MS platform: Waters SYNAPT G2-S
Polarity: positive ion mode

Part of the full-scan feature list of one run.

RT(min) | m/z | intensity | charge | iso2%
22.45 | 483.2169 | 6.8e2 | - | -
22.45 | 608.3809 | 6.6e2 | - | -
22.45 | 496.4165 | 4.4e2 | - | -
22.45 | 805.4129 | 4.1e2 | - | -
22.51 | 323.1954 | 6.8e2 | - | -
22.51 | 808.7358 | 6.8e2 | - | -
22.51 | 327.3815 | 6.5e2 | - | -
22.51 | 405.2229 | 5.1e2 | - | -
22.51 | 193.1696 | 5.1e2 | - | -
22.51 | 424.3620 | 4.5e2 | - | -
22.51 | 570.5928 | 4.4e2 | - | -
22.51 | 459.2769 | 4.3e2 | - | -
22.51 | 837.7664 | 4.0e2 | - | -
22.51 | 135.1187 | 3.9e2 | - | -
22.51 | 102.9682 | 3.8e2 | - | -
22.51 | 665.3861 | 3.1e2 | - | -
22.59 | 665.4172 | 7.3e2 | - | -
22.59 | 764.2027 | 6.4e2 | - | -
22.59 | 335.1654 | 5.0e2 | - | -
22.59 | 101.0600 | 4.2e2 | - | -
22.59 | 335.1108 | 3.1e2 | - | -
22.65 | 328.2087 | 7.4e2 | - | -
22.65 | 644.4890 | 5.9e2 | - | -
22.65 | 794.7109 | 5.6e2 | - | -
22.65 | 307.2005 | 4.7e2 | - | -
22.65 | 351.1401 | 4.5e2 | - | -
22.73 | 227.1997 | 5.8e2 | - | -
22.73 | 367.1542 | 5.1e2 | - | -
22.73 | 849.7606 | 4.8e2 | - | -
22.73 | 277.1907 | 4.6e2 | - | -
22.73 | 473.3226 | 3.2e2 | - | -
22.73 | 125.0825 | 3.2e2 | - | -
22.79 | 322.2128 | 6.6e2 | - | -
22.79 | 520.3324 | 5.9e2 | - | -
22.79 | 283.0448 | 4.9e2 | - | -
22.79 | 237.0792 | 4.9e2 | - | -
22.79 | 795.7218 | 4.7e2 | - | -
22.79 | 784.1454 | 4.4e2 | - | -
22.79 | 479.2768 | 4.2e2 | - | -
22.79 | 527.2397 | 4.1e2 | - | -
22.87 | 509.3570 | 6.2e2 | - | -
22.87 | 228.1012 | 5.8e2 | - | -
22.87 | 308.2316 | 5.0e2 | - | -
22.87 | 427.3893 | 4.9e2 | - | -
22.87 | 786.2345 | 3.2e2 | - | -
22.93 | 673.3372 | 6.3e2 | - | -
22.93 | 694.1778 | 6.3e2 | - | -
22.93 | 820.7361 | 6.3e2 | - | -
22.93 | 240.9870 | 5.3e2 | - | -
22.93 | 571.2701 | 3.9e2 | - | -
22.93 | 270.3148 | 3.8e2 | - | -
22.93 | 723.4603 | 3.6e2 | - | -
22.99 | 441.2969 | 4.9e2 | - | -
22.99 | 649.4249 | 4.5e2 | - | -
22.99 | 359.2031 | 4.1e2 | - | -
22.99 | 137.0965 | 3.4e2 | - | -
22.99 | 784.4856 | 2.7e2 | - | -
23.07 | 556.4391 | 6.1e2 | - | -
23.07 | 381.2482 | 4.1e2 | - | -
23.13 | 138.0922 | 6.3e2 | - | -
23.13 | 838.2416 | 5.9e2 | - | -
23.13 | 370.3865 | 5.1e2 | - | -
23.13 | 234.0819 | 4.5e2 | - | -
23.13 | 129.1026 | 3.5e2 | - | -
23.21 | 101.0084 | 5.5e2 | - | -
23.21 | 702.4121 | 4.6e2 | - | -
23.21 | 570.5960 | 4.3e2 | - | -
23.21 | 843.6818 | 4.2e2 | - | -
23.27 | 326.9661 | 6.7e2 | - | -
23.27 | 831.6826 | 6.5e2 | - | -
23.27 | 761.3888 | 5.9e2 | - | -
23.27 | 809.7385 | 5.2e2 | - | -
23.27 | 789.6264 | 4.4e2 | - | -
23.27 | 149.0446 | 3.9e2 | - | -
23.27 | 332.2124 | 3.8e2 | - | -
23.35 | 786.5941 | 7.4e2 | - | -
23.35 | 432.2771 | 6.1e2 | - | -
23.35 | 753.4686 | 5.4e2 | - | -
23.35 | 226.1435 | 4.8e2 | - | -
23.35 | 816.6390 | 4.7e2 | - | -
23.35 | 207.1496 | 3.0e2 | - | -
23.41 | 376.3555 | 5.4e2 | - | -
23.41 | 153.1025 | 4.2e2 | - | -
23.41 | 693.4504 | 4.1e2 | - | -
23.41 | 144.9280 | 4.1e2 | - | -
23.41 | 227.2005 | 4.0e2 | - | -
23.41 | 194.1178 | 3.6e2 | - | -
23.41 | 520.3270 | 3.1e2 | - | -
23.46 | 379.1345 | 4.1e2 | - | -
23.46 | 155.1539 | 4.1e2 | - | -
23.46 | 262.1797 | 3.9e2 | - | -
23.46 | 193.1338 | 3.7e2 | - | -
23.46 | 285.2901 | 3.4e2 | - | -
23.54 | 225.1600 | 5.7e2 | - | -
23.54 | 410.1849 | 5.3e2 | - | -
23.54 | 717.3669 | 4.4e2 | - | -
23.54 | 358.0435 | 4.2e2 | - | -
23.54 | 391.3388 | 3.9e2 | - | -
23.54 | 213.2409 | 3.6e2 | - | -
23.60 | 315.1769 | 6.7e2 | - | -
23.60 | 750.5140 | 6.1e2 | - | -
23.60 | 652.4093 | 5.6e2 | - | -
23.60 | 794.7177 | 5.6e2 | - | -
23.60 | 320.2941 | 4.3e2 | - | -
23.60 | 423.1621 | 4.2e2 | - | -
23.60 | 457.3018 | 3.4e2 | - | -
23.68 | 119.0888 | 5.9e2 | - | -
23.68 | 459.2832 | 4.9e2 | - | -
23.68 | 376.2157 | 4.2e2 | - | -
23.74 | 291.9934 | 4.9e2 | - | -
23.74 | 435.2478 | 3.9e2 | - | -
23.74 | 311.1158 | 3.9e2 | - | -
23.74 | 621.3556 | 3.1e2 | - | -
23.82 | 564.3568 | 6.2e2 | - | -
23.82 | 836.7634 | 4.7e2 | - | -
23.82 | 829.6610 | 3.6e2 | - | -
23.82 | 215.1268 | 3.6e2 | - | -
23.82 | 402.4051 | 3.4e2 | - | -
23.88 | 170.1308 | 6.5e2 | - | -
23.88 | 838.7817 | 6.3e2 | - | -
23.88 | 838.2401 | 5.6e2 | - | -
23.88 | 357.2411 | 5.2e2 | - | -
23.88 | 834.7444 | 5.0e2 | - | -
23.88 | 552.6332 | 4.4e2 | - | -
23.94 | 136.9405 | 7.0e2 | - | -
23.94 | 349.3281 | 6.2e2 | - | -
23.94 | 849.7696 | 5.9e2 | - | -
23.94 | 335.1103 | 4.5e2 | - | -
23.94 | 510.3589 | 4.4e2 | - | -
23.94 | 379.1917 | 3.9e2 | - | -
24.02 | 784.1464 | 6.5e2 | - | -
24.02 | 319.1148 | 5.7e2 | - | -
24.02 | 424.3607 | 4.7e2 | - | -
24.02 | 329.1904 | 4.5e2 | - | -
24.02 | 792.7015 | 4.2e2 | - | -
24.08 | 102.9685 | 5.9e2 | - | -
24.08 | 318.2785 | 5.5e2 | - | -
24.08 | 181.1581 | 5.4e2 | - | -
24.08 | 608.3816 | 4.8e2 | - | -
24.08 | 389.2498 | 4.4e2 | - | -
24.16 | 665.4589 | 6.1e2 | - | -
24.16 | 307.2000 | 4.6e2 | - | -
24.22 | 223.0633 | 5.0e2 | - | -
24.22 | 437.2067 | 4.0e2 | - | -
24.22 | 166.1077 | 3.1e2 | - | -
24.30 | 820.7333 | 7.2e2 | - | -
24.30 | 665.4199 | 6.1e2 | - | -
24.30 | 320.2929 | 3.6e2 | - | -
24.36 | 848.7657 | 6.8e2 | - | -
24.36 | 193.1698 | 3.9e2 | - | -
24.36 | 750.5224 | 3.7e2 | - | -
24.42 | 717.3596 | 5.7e2 | - | -
24.42 | 262.1798 | 4.6e2 | - | -
24.42 | 681.4866 | 4.2e2 | - | -
24.50 | 805.2462 | 4.5e2 | - | -
24.56 | 374.3404 | 6.5e2 | - | -
24.56 | 649.4241 | 6.3e2 | - | -
24.56 | 577.1231 | 3.3e2 | - | -
24.64 | 351.1404 | 4.0e2 | - | -
24.70 | 849.4426 | 3.6e2 | - | -
